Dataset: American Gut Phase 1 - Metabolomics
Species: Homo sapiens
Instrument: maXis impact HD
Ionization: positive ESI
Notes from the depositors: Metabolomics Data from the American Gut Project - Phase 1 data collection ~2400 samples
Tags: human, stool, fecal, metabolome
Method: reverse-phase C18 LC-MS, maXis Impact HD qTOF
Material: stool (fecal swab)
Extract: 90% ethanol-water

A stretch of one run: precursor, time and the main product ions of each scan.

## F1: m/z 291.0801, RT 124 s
above 15% of base peak: 289.0880 / 291.0818. below 15%: 159.0310 / 231.0795 / 253.0564 / 235.1190 / 240.0014 / 224.0057 / 245.0350 / 247.1019.

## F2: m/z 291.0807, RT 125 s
above 15% of base peak: 289.0891 / 291.0836. below 15%: 231.0873 / 159.0330 / 177.0389.

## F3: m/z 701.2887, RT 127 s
above 15% of base peak: 701.2842. below 15%: 540.4342 / 522.4529 / 644.0044 / 635.1102 / 185.0261 / 641.2610 / 145.0484 / 519.2115 / 537.2236.

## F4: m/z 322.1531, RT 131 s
above 15% of base peak: 303.1401 / 322.1544 / 182.0788 / 164.0745. below 15%: 304.1367 / 124.0829 / 159.9184 / 245.0934 / 113.0725 / 307.1235.

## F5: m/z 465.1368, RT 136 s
above 15% of base peak: 465.1405. below 15%: 401.2291 / 363.7345 / 288.1704 / 385.1319 / 449.2177 / 151.1150 / 119.0831 / 439.2058 / 207.0317.

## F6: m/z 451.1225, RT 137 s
above 15% of base peak: 451.1269. below 15%: 407.8226 / 249.1189 / 331.1653 / 149.0879 / 313.0669 / 142.9391 / 421.3175 / 147.0387 / 266.9743.

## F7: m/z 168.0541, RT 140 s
above 15% of base peak: 168.0550 / 139.0507. below 15%: 84.9602 / 123.1030 / 126.0469 / 117.0401 / 166.0708 / 145.0205 / 141.0238 / 133.0194.

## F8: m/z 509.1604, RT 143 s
above 15% of base peak: 509.1638. below 15%: 507.2392 / 506.2295 / 467.2459 / 418.9708 / 463.9435 / 465.9393 / 507.1866 / 507.1440 / 236.7333.

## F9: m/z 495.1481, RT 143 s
above 15% of base peak: 495.1491 / 493.1763. below 15%: 375.1944 / 474.2306 / 437.2092 / 381.1700 / 493.2201 / 284.3568 / 153.0598 / 263.0359.

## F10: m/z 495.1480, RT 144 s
above 15% of base peak: 495.1475. below 15%: 493.2185 / 311.0385 / 225.1275 / 165.0897 / 176.1544 / 191.0876 / 356.1898 / 254.1070 / 381.7935.

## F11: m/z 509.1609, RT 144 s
above 15% of base peak: 509.1610. below 15%: 415.1867 / 268.0206 / 356.9895 / 474.1326 / 207.0631 / 282.0426 / 178.0836 / 386.0825 / 489.1766.

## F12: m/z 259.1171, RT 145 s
above 15% of base peak: 259.1158. below 15%: 127.0740 / 236.0390 / 257.1795 / 213.1208 / 193.1342 / 251.0261 / 98.0968 / 198.9691 / 219.0644.

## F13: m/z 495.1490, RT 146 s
above 15% of base peak: 495.1463. below 15%: 492.2354 / 493.2106 / 382.7837 / 479.2066 / 396.4221 / 188.1717 / 315.9995 / 442.9850 / 473.9679.

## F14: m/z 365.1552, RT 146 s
above 15% of base peak: 365.1588 / 363.1609. below 15%: 156.0592 / 176.1042 / 252.0921 / 267.1912 / 249.0495 / 180.1084 / 222.9992 / 253.1166.

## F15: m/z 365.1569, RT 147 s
above 15% of base peak: 363.1623. below 15%: 365.1600 / 305.1572.

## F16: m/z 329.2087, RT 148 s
above 15% of base peak: 133.0857 / 89.0599 / 327.2010 / 177.1120. below 15%: 134.0901 / 283.1725 / 239.1490 / 329.2055 / 90.0637.

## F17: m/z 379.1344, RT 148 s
above 15% of base peak: 377.1412 / 379.1341 / 319.1345. below 15%: 320.1408.

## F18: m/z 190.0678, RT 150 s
above 15% of base peak: 190.0679 / 139.0528 / 161.0663. below 15%: 127.0023 / 126.0462 / 147.0556 / 172.0711 / 125.0463 / 168.0461 / 97.0299.

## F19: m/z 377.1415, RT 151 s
above 15% of base peak: 377.1415. below 15%: 319.1359.

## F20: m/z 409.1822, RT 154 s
above 15% of base peak: 409.1840 / 407.1906. below 15%: 359.2502 / 275.1662.

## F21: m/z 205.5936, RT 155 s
above 15% of base peak: 161.0647 / 183.0781 / 139.0540 / 189.0468 / 142.0919 / 140.0505 / 105.0331 / 148.0635. below 15%: 161.0331 / 145.0159.

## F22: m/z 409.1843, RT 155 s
above 15% of base peak: 407.1884 / 409.1859. below 15%: 349.1827.

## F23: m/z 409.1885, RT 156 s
above 15% of base peak: 407.1890. below 15%: 349.1826 / 409.1925.

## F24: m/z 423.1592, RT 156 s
above 15% of base peak: 421.1680 / 423.1614 / 363.1626. below 15%: 305.1537.

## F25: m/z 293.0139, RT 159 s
above 15% of base peak: 293.0156. below 15%: 115.0406 / 291.1432 / 177.1209 / 237.0388 / 99.0427 / 172.0767 / 173.0945 / 274.1417 / 167.0471.

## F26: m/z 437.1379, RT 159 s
above 15% of base peak: 437.1368. below 15%: 379.1301 / 435.2123 / 247.0841 / 177.0495 / 189.0424 / 251.0764 / 392.4738 / 115.0137 / 200.0706.

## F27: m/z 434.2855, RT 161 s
above 15% of base peak: 415.2534 / 133.0857 / 432.2803 / 89.0600 / 416.2570 / 177.1121. below 15%: 221.1378 / 417.2597.

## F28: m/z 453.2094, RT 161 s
above 15% of base peak: 453.2104 / 451.2164. below 15%: 393.2112 / 451.0936 / 124.0132 / 233.0678 / 392.4021 / 194.1172 / 227.1041 / 184.0874.

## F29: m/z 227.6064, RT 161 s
above 15% of base peak: 205.0900 / 183.0764 / 163.0287 / 161.0670 / 207.0531 / 139.0546 / 189.0415 / 196.0891 / 130.0509 / 152.0677.

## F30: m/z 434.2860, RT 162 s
above 15% of base peak: 415.2535 / 133.0858 / 432.2802 / 89.0599 / 416.2569 / 177.1121. below 15%: 417.2598 / 221.1384.

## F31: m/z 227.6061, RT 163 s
above 15% of base peak: 205.0900 / 183.0776 / 145.0189 / 161.0640 / 189.0431 / 102.0445 / 149.0930 / 207.0532 / 209.1150 / 161.0410.

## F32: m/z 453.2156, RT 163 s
above 15% of base peak: 451.2152. below 15%: 393.2093 / 453.2168.

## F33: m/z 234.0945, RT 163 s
above 15% of base peak: 234.0939 / 161.0643 / 205.0914 / 174.0732 / 139.0530. below 15%: 152.0534 / 177.0422 / 146.0416 / 205.0127 / 183.0749.

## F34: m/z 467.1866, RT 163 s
above 15% of base peak: 465.1936 / 467.1878 / 407.1895. below 15%: 408.1860.

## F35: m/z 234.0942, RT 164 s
above 15% of base peak: 234.0919 / 183.0778 / 161.0639 / 205.0932. below 15%: 168.0497 / 144.0451 / 215.1455 / 117.0370 / 169.0561 / 186.9318.

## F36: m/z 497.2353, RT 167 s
above 15% of base peak: 497.2369. below 15%: 495.2406 / 370.0576 / 222.0318 / 321.0060 / 133.0858 / 147.0458 / 299.1003 / 142.0272 / 218.1061.

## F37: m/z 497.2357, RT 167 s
above 15% of base peak: 497.2390 / 495.2429. below 15%: 437.2403 / 171.1006 / 478.1257 / 371.1046 / 495.1624 / 292.1698 / 338.7350 / 322.0164.

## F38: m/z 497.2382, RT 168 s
above 15% of base peak: 495.2418. below 15%: 497.2393 / 437.2361.

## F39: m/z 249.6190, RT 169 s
above 15% of base peak: 227.1048 / 207.0543 / 189.0442 / 233.0724 / 205.0898 / 163.0282 / 184.0675 / 199.0878 / 145.0182 / 152.0617.

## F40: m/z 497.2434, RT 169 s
above 15% of base peak: 495.2411. below 15%: 437.2364 / 497.2439.

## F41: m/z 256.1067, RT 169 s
above 15% of base peak: 256.1057 / 183.0803 / 227.1064 / 205.0938. below 15%: 174.0777 / 146.0424 / 207.0566 / 212.0822 / 168.0580 / 161.0657.

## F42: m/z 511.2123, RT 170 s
above 15% of base peak: 509.2203 / 511.2155 / 451.2161. below 15%: 393.2098.

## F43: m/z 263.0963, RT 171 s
above 15% of base peak: 263.0970 / 212.0787 / 225.0886 / 181.0658 / 168.0504. below 15%: 240.1001 / 146.0415 / 145.0210 / 159.0464 / 208.1978.

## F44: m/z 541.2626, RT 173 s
above 15% of base peak: 541.2632 / 539.2667. below 15%: 481.2630 / 539.1709 / 453.4422 / 233.0752 / 371.0517 / 482.2588 / 287.0293 / 317.0590.

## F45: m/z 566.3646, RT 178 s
above 15% of base peak: 564.3588 / 547.3323 / 133.0858 / 89.0597 / 548.3366. below 15%: 177.1118 / 566.3652.

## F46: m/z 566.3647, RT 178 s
above 15% of base peak: 564.3589 / 547.3326 / 133.0857 / 89.0599. below 15%: 548.3353 / 177.1121 / 566.3640 / 221.1372 / 549.3364.

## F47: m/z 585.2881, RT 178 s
above 15% of base peak: 583.2930 / 585.2898 / 525.2907.

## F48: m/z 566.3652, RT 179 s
above 15% of base peak: 564.3590 / 547.3325 / 133.0855 / 89.0601 / 548.3353. below 15%: 177.1116 / 566.3640 / 221.1386.

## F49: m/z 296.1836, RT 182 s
above 15% of base peak: 89.0601 / 133.0851 / 177.1095 / 102.0672 / 155.0990 / 87.0428. below 15%: 124.0820 / 90.0634 / 80.0555 / 168.1104.

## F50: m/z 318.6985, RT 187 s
above 15% of base peak: 89.0603 / 133.0858 / 177.1119 / 155.1005 / 102.0667 / 124.0805 / 80.0550. below 15%: 221.1365 / 146.0941 / 111.0736.

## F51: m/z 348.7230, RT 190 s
above 15% of base peak: 89.0597 / 133.0852 / 177.1119 / 347.1667 / 221.1389 / 124.0798 / 166.0906. below 15%: 155.0999 / 144.0772 / 102.0681.

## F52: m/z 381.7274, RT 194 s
above 15% of base peak: 133.0856 / 89.0598 / 210.1171 / 188.1044 / 166.0908 / 144.0770 / 373.2168 / 177.1127 / 362.7279 / 362.2227.

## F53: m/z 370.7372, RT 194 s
above 15% of base peak: 89.0600 / 133.0857 / 177.1131 / 221.1385 / 369.1830 / 155.1000 / 362.2226 / 199.1257 / 166.0911. below 15%: 144.0784.

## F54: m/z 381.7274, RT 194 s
above 15% of base peak: 89.0598 / 133.0852 / 373.2138 / 144.0780 / 210.1152 / 177.1105 / 166.0900 / 188.1024 / 362.2186 / 373.7155.

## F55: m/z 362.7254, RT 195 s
above 15% of base peak: 89.0601 / 133.0857 / 177.1134 / 102.0680 / 155.0975 / 124.0804. below 15%: 221.1379 / 80.0549 / 199.1222 / 134.0896.

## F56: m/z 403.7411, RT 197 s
above 15% of base peak: 395.2267 / 89.0606 / 133.0860 / 188.1034 / 177.1123 / 144.0769 / 166.0902 / 210.1161 / 384.2358 / 395.7270.

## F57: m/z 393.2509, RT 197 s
above 15% of base peak: 133.0856 / 89.0596 / 177.1134 / 391.1956 / 221.1373 / 166.0904 / 155.1001. below 15%: 199.1241 / 384.7365 / 391.6971.

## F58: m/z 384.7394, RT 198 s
above 15% of base peak: 89.0598 / 133.0869 / 177.1118 / 155.1000 / 124.0819 / 102.0676. below 15%: 199.1257 / 80.0552 / 221.1404 / 243.1514.

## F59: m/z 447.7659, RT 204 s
above 15% of base peak: 89.0601 / 133.0847 / 177.1137 / 188.1036 / 439.2516 / 232.1297 / 254.1448 / 428.2655 / 144.0754 / 440.2578.

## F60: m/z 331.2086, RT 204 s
above 15% of base peak: 331.2102. below 15%: 329.1895 / 177.1308 / 288.7539 / 299.7649 / 157.0382 / 283.1163 / 192.0767 / 329.6751 / 167.0754.

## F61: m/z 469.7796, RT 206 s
above 15% of base peak: 133.0856 / 89.0597 / 461.2653 / 177.1119 / 232.1278 / 221.1395 / 166.0903 / 461.7691 / 188.1022 / 254.1427.

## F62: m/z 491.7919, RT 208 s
above 15% of base peak: 89.0597 / 133.0871 / 483.2810 / 177.1145 / 166.0907 / 483.7818 / 480.8027 / 210.1199 / 188.1046 / 221.1385.

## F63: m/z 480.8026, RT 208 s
above 15% of base peak: 133.0854 / 89.0597 / 479.2466 / 221.1373 / 177.1112 / 199.1251 / 166.0918 / 144.0767 / 188.1027 / 155.0990.

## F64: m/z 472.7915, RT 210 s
above 15% of base peak: 89.0606 / 177.1115 / 221.1380 / 133.0857 / 124.0824 / 155.1007 / 102.0687 / 80.0544 / 265.1678 / 103.0407.

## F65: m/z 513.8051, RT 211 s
above 15% of base peak: 133.0854 / 89.0598 / 177.1124 / 505.2927 / 505.7922 / 513.8069 / 254.1420 / 494.2904 / 232.1329 / 243.1521.

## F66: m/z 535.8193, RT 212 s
above 15% of base peak: 133.0857 / 89.0592 / 527.3083 / 177.1100 / 535.8175 / 524.8293 / 210.1168 / 533.3382 / 188.1005 / 527.8123.

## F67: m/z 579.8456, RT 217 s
above 15% of base peak: 579.8449 / 133.0858 / 89.0602 / 571.3332 / 177.1131 / 577.3691 / 568.8583 / 569.3586 / 571.8388 / 221.1381.

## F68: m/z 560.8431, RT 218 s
above 15% of base peak: 133.0854 / 89.0601 / 177.1119 / 199.1251 / 221.1395 / 243.1521 / 134.0881. below 15%: 87.0463 / 155.1014 / 124.0800.

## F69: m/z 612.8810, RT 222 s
above 15% of base peak: 89.0604 / 133.0870 / 177.1128 / 611.3254 / 612.8834 / 166.0887 / 254.1409 / 155.0981 / 265.1645 / 117.0928.

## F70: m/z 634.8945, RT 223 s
above 15% of base peak: 133.0874 / 89.0609 / 177.1113 / 633.3355 / 634.8941 / 144.0788 / 199.1249 / 243.1509 / 309.1994. below 15%: 221.1344.

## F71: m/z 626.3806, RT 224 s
above 15% of base peak: 623.0320 / 89.0597 / 133.0853 / 177.1111 / 221.1374 / 624.0380. below 15%: 541.0043 / 624.3804 / 243.1529 / 265.1635.

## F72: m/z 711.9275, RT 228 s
above 15% of base peak: 711.9264 / 133.0850 / 709.9459 / 89.0597 / 709.4449 / 177.1137 / 703.4196 / 221.1351 / 701.4424 / 701.9167.

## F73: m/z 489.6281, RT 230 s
above 15% of base peak: 89.0600 / 133.0852 / 177.1118 / 155.1001 / 102.0689 / 221.1393 / 144.0771 / 80.0554. below 15%: 168.1058 / 210.1186.

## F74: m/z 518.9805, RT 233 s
above 15% of base peak: 133.0854 / 89.0591 / 177.1108 / 221.1415 / 124.0803 / 102.0666 / 146.0922 / 166.0942. below 15%: 155.1007 / 265.1722.

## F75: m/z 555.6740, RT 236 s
above 15% of base peak: 89.0603 / 177.1116 / 133.0867 / 221.1398 / 188.1017 / 215.1220 / 155.0995 / 124.0812 / 166.0949 / 102.0676.

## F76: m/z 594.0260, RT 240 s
above 15% of base peak: 177.1140 / 133.0844 / 89.0611 / 221.1385 / 124.0788. below 15%: 146.0935 / 591.3297 / 243.1488 / 134.0918 / 115.0779.

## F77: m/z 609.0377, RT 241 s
above 15% of base peak: 177.1149 / 133.0872 / 89.0596 / 124.0833 / 102.0680 / 155.0976 / 221.1348 / 607.3231 / 303.1695 / 265.1631.

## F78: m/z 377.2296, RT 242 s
above 15% of base peak: 377.2314 / 375.2162. below 15%: 215.0903 / 227.1974 / 105.0416 / 112.9906 / 216.1509 / 313.2178 / 120.0800 / 80.9463.

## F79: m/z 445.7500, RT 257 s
above 15% of base peak: 131.0847 / 143.1075 / 193.0506 / 163.1480 / 157.1046 / 161.1346 / 272.1660 / 125.0266 / 167.0818 / 135.1132.

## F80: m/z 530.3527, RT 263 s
above 15% of base peak: 143.1075 / 530.3593 / 144.1107 / 89.0588 / 513.3381 / 133.0855. below 15%: 528.2978 / 276.1799 / 485.1316 / 514.3253.

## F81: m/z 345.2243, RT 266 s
above 15% of base peak: 345.2274. below 15%: 137.0590 / 159.0790 / 145.0997 / 249.0404 / 284.0909 / 205.1989 / 260.1976 / 132.9955 / 167.1381.

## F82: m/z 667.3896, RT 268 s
above 15% of base peak: 667.3915. below 15%: 136.1229 / 222.1546 / 87.0486 / 637.4828 / 270.0962 / 254.1583 / 352.9498 / 577.0226 / 665.4158.

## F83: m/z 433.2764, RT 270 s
above 15% of base peak: 433.2781 / 431.2579. below 15%: 164.0914 / 298.1624 / 131.0902 / 275.8437 / 133.0879 / 251.1744 / 237.1421 / 359.2114.

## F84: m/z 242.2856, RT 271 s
above 15% of base peak: 242.2864. below 15%: 189.1048 / 147.1191 / 223.1114 / 172.1172 / 119.0572 / 142.1645 / 165.1634 / 217.8604 / 201.0726.

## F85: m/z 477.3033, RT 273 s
above 15% of base peak: 477.3069. below 15%: 155.0403 / 124.0829 / 249.1930 / 380.3506 / 423.2882 / 255.0937 / 284.0681 / 239.1397 / 253.1255.

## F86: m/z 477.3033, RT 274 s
above 15% of base peak: 477.3039. below 15%: 277.1591 / 474.2934 / 147.0467 / 447.1804 / 438.2401 / 177.1137 / 318.6672 / 475.2735 / 125.0906.

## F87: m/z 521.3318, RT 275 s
above 15% of base peak: 521.3311. below 15%: 146.0845 / 463.1946 / 480.3148 / 518.3744 / 93.0766 / 309.8375 / 269.1569 / 215.7998 / 95.0831.

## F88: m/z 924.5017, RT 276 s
above 15% of base peak: 743.4001 / 744.4026 / 922.0154 / 761.4113 / 725.3796 / 211.1491 / 743.3391 / 133.0880 / 726.3897 / 267.1681.

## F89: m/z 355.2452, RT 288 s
above 15% of base peak: 355.2484. below 15%: 353.1479 / 320.1837 / 97.1002 / 109.0707 / 171.1386 / 353.1841 / 177.1300 / 324.1533 / 254.9124.

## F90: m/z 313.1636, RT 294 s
above 15% of base peak: 313.1630. below 15%: 295.2293 / 311.2182 / 209.1140 / 237.1081 / 112.0911 / 175.1452 / 121.0664 / 294.8705 / 216.1795.

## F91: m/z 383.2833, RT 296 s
above 15% of base peak: 171.1386 / 172.1410. below 15%: 365.2540.

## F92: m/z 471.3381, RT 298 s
above 15% of base peak: 171.1379 / 453.3055. below 15%: 172.1419 / 454.3117 / 469.2021.

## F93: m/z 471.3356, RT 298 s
above 15% of base peak: 171.1382. below 15%: 453.3045 / 172.1411 / 454.3111.

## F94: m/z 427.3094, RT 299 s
above 15% of base peak: 171.1378 / 409.2783. below 15%: 172.1418.

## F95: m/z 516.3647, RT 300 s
above 15% of base peak: 171.1380 / 514.3571 / 497.3318. below 15%: 172.1420 / 498.3363 / 89.0602.

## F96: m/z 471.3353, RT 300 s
above 15% of base peak: 171.1380 / 453.3043. below 15%: 172.1420 / 454.3087 / 133.0853.

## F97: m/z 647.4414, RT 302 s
above 15% of base peak: 171.1381 / 647.4414. below 15%: 629.4153 / 172.1425 / 133.0857 / 89.0598 / 630.4149.

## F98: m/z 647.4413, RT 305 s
above 15% of base peak: 171.1379 / 647.4409. below 15%: 629.4099 / 172.1417 / 133.0861 / 630.4152 / 89.0589.

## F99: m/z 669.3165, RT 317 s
above 15% of base peak: 357.1461 / 358.1480. below 15%: 321.1431 / 669.3103 / 571.3503 / 335.1645 / 667.3447 / 133.0879 / 225.1673 / 429.8758.

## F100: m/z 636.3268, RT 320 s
above 15% of base peak: 259.1694 / 199.1492 / 559.2750 / 257.1901 / 560.2789 / 579.2798 / 200.1524 / 636.3232 / 319.1916 / 183.1161.

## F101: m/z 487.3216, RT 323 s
above 15% of base peak: 487.3225 / 353.2281 / 339.0286 / 485.3067 / 187.1501 / 233.1946. below 15%: 411.2464 / 449.1599 / 442.1890 / 149.1321.

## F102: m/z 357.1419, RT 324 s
above 15% of base peak: 357.1459. below 15%: 195.1390 / 151.1071 / 103.0733 / 355.2477 / 135.1150 / 247.1685 / 170.1104 / 215.1761 / 219.1976.

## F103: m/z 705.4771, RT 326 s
above 15% of base peak: 357.2777 / 355.2629 / 358.2795 / 373.2734 / 337.2529. below 15%: 135.1206 / 374.2790 / 213.1602 / 247.1646 / 356.2737.

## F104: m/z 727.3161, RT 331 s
above 15% of base peak: 727.3196 / 725.3417 / 605.2993 / 668.2979 / 487.2259 / 147.1175 / 665.3053 / 545.2749 / 667.3004. below 15%: 169.0978.

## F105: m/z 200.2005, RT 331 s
above 15% of base peak: 200.2021 / 114.9689. below 15%: 180.1882 / 189.9536.

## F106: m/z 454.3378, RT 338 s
above 15% of base peak: 199.1691. below 15%: 437.3132 / 200.1738 / 454.3388.

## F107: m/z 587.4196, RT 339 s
above 15% of base peak: 199.1694. below 15%: 200.1724 / 569.3911 / 587.4185 / 133.0861 / 89.0600 / 570.3950.

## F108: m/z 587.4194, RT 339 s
above 15% of base peak: 199.1693 / 569.3907 / 587.4196. below 15%: 200.1728 / 570.3953 / 133.0858 / 89.0601.

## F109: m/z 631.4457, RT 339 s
above 15% of base peak: 199.1695 / 631.4446. below 15%: 613.4181 / 200.1730 / 89.0596 / 133.0858.

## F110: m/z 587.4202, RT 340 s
above 15% of base peak: 199.1694 / 569.3903. below 15%: 587.4189 / 200.1731 / 133.0855 / 570.3938 / 89.0602.

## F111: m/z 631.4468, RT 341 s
above 15% of base peak: 199.1694 / 631.4447 / 613.4167. below 15%: 200.1731 / 89.0607 / 133.0862.

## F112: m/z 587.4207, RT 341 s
above 15% of base peak: 199.1697. below 15%: 200.1724 / 569.3920 / 587.4210 / 89.0601 / 133.0860 / 570.3886.

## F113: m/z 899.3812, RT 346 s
above 15% of base peak: 899.3928 / 897.4086 / 839.3719 / 117.0677 / 129.0687 / 232.1270 / 635.0809 / 600.2834 / 840.3828 / 135.0799.

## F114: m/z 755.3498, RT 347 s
above 15% of base peak: 755.3464 / 753.3712 / 133.0872 / 695.3132. below 15%: 171.1199 / 696.3190 / 693.3519 / 253.2006 / 575.2899 / 573.3066.

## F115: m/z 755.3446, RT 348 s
above 15% of base peak: 755.3502 / 753.3658 / 695.3169 / 633.3209 / 393.2384. below 15%: 133.0883 / 693.3399 / 575.2954 / 253.1959 / 636.3057.

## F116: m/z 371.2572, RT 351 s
above 15% of base peak: 371.2603 / 235.1700. below 15%: 236.1693 / 169.1034 / 163.1113 / 119.0863 / 346.2238 / 199.1449 / 237.1771 / 353.2483.

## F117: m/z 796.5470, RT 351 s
above 15% of base peak: 796.5512. below 15%: 177.1092 / 654.0500 / 793.5789 / 610.3084 / 794.4995 / 89.0610 / 469.2919 / 313.2719 / 371.1667.

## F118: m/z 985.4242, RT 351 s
above 15% of base peak: 985.4361 / 983.4538. below 15%: 982.4603 / 363.2310 / 806.3904 / 751.0186 / 160.0904 / 424.2653 / 365.2357 / 144.0775.
